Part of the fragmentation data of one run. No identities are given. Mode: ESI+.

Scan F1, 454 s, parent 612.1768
311.258 32.4; 312.262 45.1; 313.267 23.3; 314.278 8.2; 315.278 3.2; 337.274 5.1;
338.277 8.2; 339.289 33.4; 340.293 51.8; 341.296 22.4; 575.502 4.0; 576.507 69.2;
577.510 100.0; 594.511 7.7; 595.521 12.6; 612.183 8.1

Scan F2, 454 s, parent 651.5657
59.063 22.6; 237.219 3.3; 245.225 2.7; 246.229 2.3; 263.240 5.5; 264.244 4.2;
319.268 2.2; 353.269 48.2; 354.272 56.7; 379.287 70.7; 380.288 96.2; 382.309 2.1;
573.499 7.0; 574.489 100.0; 616.516 3.0; 634.511 28.8

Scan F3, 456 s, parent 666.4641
385.149 3.8; 440.206 7.9; 441.211 16.1; 442.214 7.0; 496.268 14.2; 497.272 43.5;
498.275 48.8; 552.337 8.7; 553.337 32.9; 554.338 64.0; 609.399 30.9; 610.399 100.0

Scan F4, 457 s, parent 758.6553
125.000 2.3; 184.074 100.0; 578.588 40.2; 596.597 60.4; 617.564 8.8; 756.148 2.5

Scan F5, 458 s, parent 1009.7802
137.060 13.5; 723.703 24.3; 741.713 13.1; 759.729 6.5; 841.740 11.0; 841.774 2.5;
859.755 27.3; 877.763 9.8; 895.777 98.7; 912.806 100.0; 992.726 15.4; 992.768 59.8;
1009.790 64.6

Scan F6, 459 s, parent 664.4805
327.080 2.5; 383.142 5.6; 384.144 6.1; 439.204 12.9; 440.207 19.9; 495.267 31.5;
496.270 63.2; 551.330 21.5; 552.332 77.9; 607.391 13.7; 608.395 100.0

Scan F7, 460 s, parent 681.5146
439.203 3.0; 440.206 4.4; 495.266 8.7; 496.271 17.4; 551.329 7.4; 552.333 24.6;
607.393 6.1; 608.396 39.3; 663.454 2.6; 664.458 100.0

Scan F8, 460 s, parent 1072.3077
221.084 0.9; 223.067 0.9; 281.051 3.2; 341.016 2.0; 355.070 11.7; 371.103 12.2;
415.042 0.9; 429.092 8.6; 445.122 8.5; 503.093 0.8; 503.111 2.5; 519.145 0.9;
577.118 0.7; 663.443 0.8; 663.464 1.6; 664.457 5.4; 665.455 2.5; 682.480 1.1;
1021.211 0.8; 1037.276 8.1; 1037.333 1.2; 1072.310 100.0

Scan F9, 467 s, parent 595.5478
264.269 7.8; 265.270 2.1; 282.279 5.5; 283.283 4.5; 308.259 19.0; 312.327 3.6;
313.328 4.8; 534.518 2.5; 559.564 4.6; 577.573 100.0; 578.517 14.1

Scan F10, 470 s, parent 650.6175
59.063 10.2; 163.149 0.9; 234.228 0.6; 255.194 2.4; 277.216 0.7; 351.254 5.9;
353.268 1.0; 355.291 0.8; 377.266 0.9; 379.286 2.8; 381.306 0.9; 407.313 0.7;
435.346 15.9; 547.477 0.9; 556.552 0.9; 573.487 1.1; 574.556 2.0; 615.525 0.6;
633.508 8.1; 650.617 100.0

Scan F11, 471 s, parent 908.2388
121.065 2.3; 223.062 1.2; 267.000 1.9; 281.050 4.0; 297.080 1.5; 341.017 4.5;
355.073 15.4; 371.102 18.3; 429.089 8.6; 445.120 11.9; 503.106 1.4; 519.137 1.6;
783.329 1.2; 792.732 1.3; 809.754 1.2; 810.742 4.8; 811.745 3.8; 827.771 2.1;
828.759 2.1; 828.788 1.1; 890.690 1.4; 908.236 100.0

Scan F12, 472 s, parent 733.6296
309.303 2.0; 591.573 19.1; 592.576 100.0

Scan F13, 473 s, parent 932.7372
121.067 6.2; 547.464 2.1; 561.452 1.1; 575.520 1.6; 633.454 1.7; 697.683 2.6;
715.558 1.8; 758.555 7.0; 788.619 0.6; 817.719 2.5; 817.755 1.3; 835.737 12.2;
835.782 13.9; 852.771 11.5; 852.798 3.6; 872.567 2.6; 872.627 2.0; 897.717 2.0;
915.570 2.0; 915.676 4.0; 915.743 2.7; 932.729 100.0

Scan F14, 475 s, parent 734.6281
591.568 10.6; 592.573 16.4; 593.576 100.0

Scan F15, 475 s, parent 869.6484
301.141 13.5; 305.211 1.2; 547.466 2.6; 589.466 0.7; 591.494 26.3; 615.463 13.9;
633.466 0.7; 641.595 1.3; 782.570 0.9; 784.590 0.6; 788.596 0.7; 809.540 0.9;
809.687 0.8; 810.632 0.7; 811.600 1.9; 834.680 1.0; 852.736 0.7; 869.656 100.0

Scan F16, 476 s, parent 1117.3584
521.489 9.9; 522.487 8.7; 617.511 83.2; 618.514 100.0; 619.522 7.9; 1117.362 5.2

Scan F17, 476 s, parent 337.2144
59.063 100.0; 69.071 2.0; 201.042 2.3; 279.094 6.8; 295.222 2.1; 337.214 43.1

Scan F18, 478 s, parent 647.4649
262.250 4.2; 269.256 2.1; 283.264 18.3; 284.269 10.1; 311.291 5.6; 312.294 4.5;
338.371 12.9; 531.431 3.0; 549.482 6.8; 611.616 14.3; 645.586 1.6; 647.471 100.0

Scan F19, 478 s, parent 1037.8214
137.058 12.2; 751.727 11.8; 751.761 4.4; 769.737 7.2; 769.768 2.6; 787.733 3.1;
787.764 3.0; 869.750 3.0; 869.779 7.1; 887.784 20.2; 905.750 2.2; 905.796 8.0;
923.800 74.2; 940.837 100.0; 1020.783 62.4; 1037.810 62.5

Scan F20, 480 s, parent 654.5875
59.062 4.7; 135.115 2.2; 237.220 3.3; 238.226 3.1; 265.255 3.9; 266.256 3.6;
353.269 34.2; 354.272 69.0; 355.274 55.8; 356.287 7.1; 357.290 3.3; 379.287 4.1;
380.290 7.8; 381.298 44.7; 382.303 81.2; 383.306 71.0; 549.485 3.3; 575.504 7.7;
576.506 14.6; 577.509 100.0; 637.532 12.2; 652.472 2.3

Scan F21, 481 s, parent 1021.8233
121.065 11.8; 631.495 2.9; 733.727 2.6; 751.735 16.3; 769.746 4.8; 853.766 3.3;
871.788 18.3; 889.771 3.4; 889.812 6.6; 907.811 100.0; 924.835 79.2; 1004.797 87.1;
1021.827 35.8

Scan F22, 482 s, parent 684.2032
73.049 1.1; 147.066 1.9; 207.033 3.5; 221.084 6.9; 267.000 3.6; 281.052 4.7;
295.106 1.7; 324.989 1.0; 341.018 24.4; 355.071 15.8; 400.984 3.0; 429.090 37.3;
445.118 0.8; 475.001 1.0; 489.054 1.5; 651.141 0.8; 682.026 0.9; 684.205 100.0

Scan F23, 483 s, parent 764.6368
102.129 0.6; 155.106 0.8; 184.073 6.9; 185.075 1.4; 186.078 0.9; 465.357 24.8;
467.370 0.6; 491.373 3.0; 493.390 28.9; 549.487 0.7; 575.503 21.9; 579.534 6.8;
607.394 0.7; 663.451 2.8; 747.615 0.9; 762.188 0.9; 764.628 100.0

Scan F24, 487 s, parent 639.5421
337.275 10.2; 338.279 11.6; 339.291 28.8; 340.295 31.7; 341.307 11.9; 342.310 13.6;
603.536 2.7; 604.541 100.0; 622.552 8.8

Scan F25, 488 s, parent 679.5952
59.062 27.0; 245.228 3.0; 263.239 6.8; 264.241 6.1; 265.254 3.0; 379.285 82.6;
380.288 99.6; 381.300 63.2; 382.303 76.1; 407.316 4.7; 408.320 6.0; 464.384 5.7;
574.490 8.1; 601.523 6.8; 602.524 100.0; 644.536 4.2; 662.544 30.5; 677.418 3.5

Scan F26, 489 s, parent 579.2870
301.141 100.0; 579.293 21.3

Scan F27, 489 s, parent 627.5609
311.261 1.6; 327.292 9.6; 328.294 12.0; 339.290 12.1; 340.293 13.3; 354.279 1.2;
355.322 1.0; 356.301 1.1; 356.329 1.0; 591.531 1.5; 592.541 45.9; 610.515 1.1;
610.548 4.1; 625.568 1.2; 627.557 100.0

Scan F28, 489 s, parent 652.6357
59.062 10.4; 247.249 1.2; 263.239 3.4; 265.254 2.2; 311.300 2.3; 353.267 22.5;
355.284 8.2; 379.288 14.4; 381.302 28.8; 409.329 5.0; 437.367 7.6; 519.453 2.8;
547.470 1.8; 549.484 2.2; 575.508 20.3; 576.616 1.3; 594.566 2.0; 603.582 3.3;
617.530 2.8; 617.588 1.4; 635.524 9.5; 652.632 100.0

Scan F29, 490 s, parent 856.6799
135.115 0.7; 149.132 0.7; 163.146 0.8; 175.147 0.6; 197.080 13.0; 203.180 0.6;
237.112 1.3; 245.119 0.6; 303.265 0.6; 439.284 0.6; 603.438 0.7; 629.583 0.7;
645.482 0.8; 761.505 0.8; 791.565 0.6; 796.553 1.3; 807.657 0.6; 821.624 1.0;
821.654 1.5; 839.655 16.8; 839.773 2.0; 856.678 100.0

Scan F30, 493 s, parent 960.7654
121.065 8.0; 664.459 0.9; 665.448 0.9; 665.477 1.8; 682.485 1.0; 725.697 1.8;
725.722 2.6; 786.588 1.3; 786.625 1.3; 816.652 1.0; 827.763 1.9; 845.773 8.1;
845.816 1.0; 863.784 41.9; 880.811 20.2; 884.689 1.2; 884.722 1.5; 900.636 1.0;
925.727 1.0; 925.751 0.9; 943.728 5.7; 960.768 100.0

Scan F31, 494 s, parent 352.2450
59.061 2.2; 59.065 2.2; 74.097 100.0; 86.098 2.5; 88.114 2.3; 149.025 3.5;
279.090 8.2; 334.248 3.0; 335.256 5.2; 352.249 51.1

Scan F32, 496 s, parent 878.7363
225.088 2.4; 319.131 25.3; 325.216 17.3; 337.218 4.3; 413.173 10.0; 431.259 29.5;
437.340 100.0; 449.356 2.8; 473.304 4.5; 525.300 18.3; 543.382 37.1; 577.519 3.0;
585.424 4.1; 587.463 3.2; 589.495 3.5; 637.421 18.8; 655.507 55.4; 749.553 14.3;
825.707 2.4; 843.706 7.9; 861.692 8.4; 875.882 2.8

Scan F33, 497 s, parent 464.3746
74.098 33.5; 341.022 2.9; 382.405 8.4; 431.083 4.9; 464.379 100.0

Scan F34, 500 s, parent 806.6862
311.259 3.6; 517.426 21.3; 519.446 3.8; 521.453 4.1; 533.421 1.7; 535.438 5.5;
545.458 4.0; 547.471 83.1; 561.453 2.8; 563.464 4.0; 623.499 2.8; 747.497 3.1;
753.638 9.4; 771.650 75.3; 789.650 3.2; 806.683 100.0

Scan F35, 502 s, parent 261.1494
85.029 39.5; 98.978 85.3; 99.981 100.0; 133.081 16.5; 159.028 72.0

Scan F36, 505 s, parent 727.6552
413.264 0.7; 426.333 0.7; 454.359 0.6; 645.543 22.5; 645.611 0.9; 667.467 1.9;
667.491 1.1; 678.605 0.8; 686.409 0.9; 686.445 3.2; 710.573 0.9; 727.655 100.0

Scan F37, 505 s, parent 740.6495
88.113 3.4; 104.070 1.0; 109.103 0.9; 118.089 0.9; 164.008 0.9; 313.274 1.3;
350.347 1.0; 439.345 1.5; 441.319 5.6; 453.354 1.4; 467.375 24.3; 551.504 11.0;
565.521 0.8; 577.522 2.3; 579.527 1.0; 599.498 5.5; 697.452 0.9; 697.483 0.8;
705.612 1.8; 723.454 0.8; 738.218 0.8; 740.640 100.0

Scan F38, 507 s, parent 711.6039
59.062 3.9; 88.073 1.7; 88.112 10.2; 89.073 3.3; 89.117 2.6; 137.137 1.6;
411.260 1.8; 457.208 1.2; 513.373 1.6; 602.511 3.1; 605.557 5.6; 643.578 1.8;
645.531 7.4; 645.551 5.2; 651.562 1.8; 668.524 3.7; 676.632 1.9; 685.561 0.9;
693.572 1.4; 693.657 1.9; 694.620 2.9; 711.613 100.0

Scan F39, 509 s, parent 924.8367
137.059 5.1; 301.141 15.6; 302.146 8.5; 534.527 20.8; 645.540 39.4; 646.544 100.0;
753.769 2.0; 907.816 21.3

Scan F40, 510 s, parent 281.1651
121.027 2.5; 122.029 2.3; 123.030 3.1; 149.022 53.1; 150.026 70.9; 151.028 100.0;
205.088 4.8; 206.088 8.6; 207.093 20.8; 281.165 27.3

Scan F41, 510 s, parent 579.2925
301.141 100.0; 579.295 20.2

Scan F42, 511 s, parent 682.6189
59.064 4.9; 379.282 4.3; 380.285 9.0; 381.295 21.2; 382.307 33.6; 383.309 26.4;
384.321 9.0; 385.322 3.9; 409.327 4.2; 410.329 4.4; 438.368 6.9; 439.369 8.7;
465.398 4.4; 466.398 8.9; 467.402 12.5; 496.272 5.3; 497.271 11.3; 553.336 8.3;
577.513 8.3; 605.542 30.5; 609.393 19.9; 665.457 100.0

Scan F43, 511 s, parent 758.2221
147.065 2.7; 184.073 2.2; 207.032 2.2; 221.085 5.7; 266.999 1.2; 281.051 24.3;
295.102 1.6; 326.966 2.1; 341.018 11.3; 355.071 8.8; 369.122 0.8; 400.983 0.5;
415.037 8.3; 429.089 14.7; 475.002 0.9; 503.109 21.0; 563.076 0.6; 741.196 1.2;
755.812 1.0; 758.222 100.0

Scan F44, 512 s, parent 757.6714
147.067 11.3; 184.073 21.2; 207.032 8.7; 221.083 19.2; 266.999 5.6; 281.051 97.2;
326.967 11.0; 341.018 42.1; 355.071 32.7; 369.122 3.9; 400.984 4.8; 415.038 31.7;
429.089 58.8; 438.365 5.0; 503.108 100.0; 542.440 3.8; 615.596 3.8; 616.609 71.1;
704.640 6.9; 722.637 11.4; 741.195 6.0; 755.814 5.4

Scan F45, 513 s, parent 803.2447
59.061 4.8; 184.071 2.5; 413.266 97.4; 549.422 2.5; 660.492 2.0; 661.614 32.7;
662.617 100.0; 803.247 97.0

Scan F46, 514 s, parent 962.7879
59.063 0.7; 121.064 5.8; 377.332 0.5; 395.336 1.4; 547.466 0.6; 727.718 0.8;
727.743 0.7; 727.768 0.8; 788.602 0.8; 829.759 1.0; 829.798 1.0; 847.792 3.6;
865.804 23.9; 882.829 15.3; 886.742 0.9; 902.584 0.7; 927.743 1.7; 945.739 2.6;
945.785 3.1; 945.849 0.7; 959.685 0.9; 962.788 100.0

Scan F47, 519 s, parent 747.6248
59.063 7.4; 184.074 1.1; 375.252 1.1; 376.257 0.9; 393.269 0.9; 394.265 0.8;
548.484 0.6; 605.558 0.9; 606.555 13.7; 729.643 0.9; 730.645 15.9; 747.624 100.0

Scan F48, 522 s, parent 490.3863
83.086 7.3; 100.114 60.9; 313.269 2.6; 391.278 5.9; 437.376 3.1; 455.189 4.8;
455.348 2.4; 473.396 4.9; 490.386 100.0

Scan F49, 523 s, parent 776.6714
88.114 2.2; 184.075 14.8; 311.254 7.8; 491.410 3.2; 517.418 12.6; 519.437 70.3;
533.415 3.6; 535.445 4.0; 547.472 16.7; 549.483 2.8; 573.487 2.7; 635.589 8.6;
705.692 10.8; 723.700 100.0; 741.712 20.9; 741.739 4.6; 741.778 2.8; 759.639 6.3;
759.689 3.9; 759.723 41.9

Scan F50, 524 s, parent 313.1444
81.070 2.3; 91.056 71.9; 121.032 3.6; 149.024 100.0; 205.088 23.6; 212.118 3.8;
239.070 3.0; 296.183 7.3

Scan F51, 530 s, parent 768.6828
88.113 7.4; 381.305 2.2; 399.324 0.9; 467.374 11.0; 495.403 8.5; 549.472 1.2;
549.484 1.2; 549.497 2.3; 577.523 1.3; 579.512 1.5; 579.539 8.5; 627.523 5.0;
627.548 4.5; 638.568 1.4; 709.527 1.0; 750.595 0.7; 750.645 0.7; 750.693 1.6;
751.751 0.7; 766.222 1.2; 766.271 0.7; 768.672 100.0

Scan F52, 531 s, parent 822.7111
505.427 6.1; 507.435 2.0; 531.443 2.2; 533.458 5.5; 547.472 3.5; 548.410 1.4;
548.481 3.2; 549.489 13.4; 550.488 3.7; 551.496 6.2; 563.490 1.4; 563.512 1.5;
575.505 30.9; 577.506 1.7; 577.535 2.7; 603.536 4.1; 764.574 1.2; 787.661 2.1;
787.688 5.9; 805.692 6.0; 805.717 1.6; 822.711 100.0

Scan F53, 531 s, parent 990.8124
121.066 6.2; 437.327 0.9; 755.715 0.6; 755.753 2.6; 755.781 2.5; 816.658 0.8;
823.521 0.8; 827.481 0.6; 875.819 2.2; 875.850 2.4; 893.836 27.1; 910.846 16.4;
913.758 0.9; 927.516 0.7; 955.793 1.3; 973.777 2.8; 973.799 3.5; 990.802 100.0

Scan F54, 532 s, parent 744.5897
197.081 11.6; 311.297 6.4; 603.530 100.0; 726.651 2.4; 726.686 4.9; 727.566 11.9

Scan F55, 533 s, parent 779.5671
88.113 7.1; 221.047 1.9; 222.047 2.0; 465.403 1.4; 473.332 2.4; 474.330 2.8;
493.422 1.6; 494.428 3.3; 519.440 16.2; 520.445 31.7; 521.456 23.6; 522.458 55.5;
535.428 1.3; 536.441 2.4; 548.479 3.5; 604.536 2.2; 714.572 1.4; 726.718 1.5;
744.623 21.3; 761.647 1.7; 762.633 8.6; 779.569 100.0

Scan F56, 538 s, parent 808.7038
184.074 2.6; 493.424 1.8; 519.439 4.5; 521.454 8.4; 535.431 10.6; 537.448 6.6;
547.470 6.2; 547.495 1.9; 549.484 9.8; 550.479 3.6; 551.482 2.7; 563.457 2.9;
565.475 4.0; 567.434 1.9; 575.502 3.9; 577.518 3.7; 749.507 2.5; 755.744 3.8;
773.763 2.7; 791.682 5.5; 791.776 13.0; 808.695 100.0

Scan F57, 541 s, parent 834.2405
221.084 1.8; 281.051 2.6; 282.048 1.3; 283.049 1.3; 311.255 1.8; 355.068 8.0;
356.069 4.6; 357.069 6.3; 431.093 1.7; 465.360 1.3; 505.113 1.4; 535.434 2.8;
545.455 5.0; 547.472 11.9; 549.487 3.8; 561.450 10.4; 563.465 15.4; 575.489 1.5;
591.500 3.1; 799.685 2.1; 817.688 10.4; 834.239 100.0

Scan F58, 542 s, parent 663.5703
173.096 13.4; 175.113 3.2; 327.077 4.1; 381.316 54.0; 383.144 7.1; 439.203 22.6;
495.267 78.4; 548.483 2.1; 551.328 82.7; 605.470 2.4; 607.393 100.0; 628.615 23.9;
661.318 2.7; 663.575 87.4

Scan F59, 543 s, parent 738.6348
433.277 1.7; 465.362 3.2; 465.379 1.3; 467.385 2.1; 492.409 4.4; 493.414 9.9;
494.424 12.7; 495.422 9.1; 496.440 1.5; 520.445 1.6; 521.443 3.0; 522.453 2.2;
523.459 3.0; 551.485 1.2; 575.508 2.0; 597.487 3.5; 685.689 1.7; 703.566 3.3;
703.593 2.0; 721.542 1.4; 721.595 2.9; 738.639 100.0

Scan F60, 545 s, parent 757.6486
59.062 1.9; 102.127 0.6; 184.073 11.2; 185.074 1.0; 375.253 1.7; 385.274 0.7;
403.278 0.8; 405.311 1.6; 421.307 1.7; 423.313 1.5; 484.352 1.0; 603.539 0.7;
613.910 1.0; 675.520 1.6; 675.539 2.7; 739.622 0.6; 739.764 0.7; 757.649 100.0

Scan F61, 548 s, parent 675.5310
360.353 10.8; 395.335 0.8; 397.291 0.8; 421.310 10.8; 577.523 1.3; 640.629 28.8;
657.522 1.0; 658.633 2.0; 673.380 0.9; 675.532 100.0

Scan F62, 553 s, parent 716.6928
59.063 18.7; 429.303 0.8; 575.501 22.5; 575.573 0.6; 601.513 1.8; 680.630 3.2;
681.679 0.7; 699.584 3.4; 699.611 2.8; 714.418 1.7; 716.691 100.0

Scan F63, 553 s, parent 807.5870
88.113 7.0; 519.441 3.8; 520.440 4.7; 521.454 2.1; 522.457 4.0; 533.413 2.4;
534.431 2.4; 535.439 3.7; 536.442 7.2; 547.470 44.2; 548.475 98.9; 549.487 45.6;
550.490 100.0; 575.503 2.0; 576.502 6.1; 790.661 7.3; 807.578 21.0

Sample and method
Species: Aedes albopictus
Study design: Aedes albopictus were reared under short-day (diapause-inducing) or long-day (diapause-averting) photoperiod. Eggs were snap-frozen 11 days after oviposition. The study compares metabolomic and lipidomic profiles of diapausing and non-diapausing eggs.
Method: QTOF positive mode
Treatment: long day photoperiod (16h light:8h dark), non-diapause
Time: 11 days post-oviposition
Material: eggs
Title: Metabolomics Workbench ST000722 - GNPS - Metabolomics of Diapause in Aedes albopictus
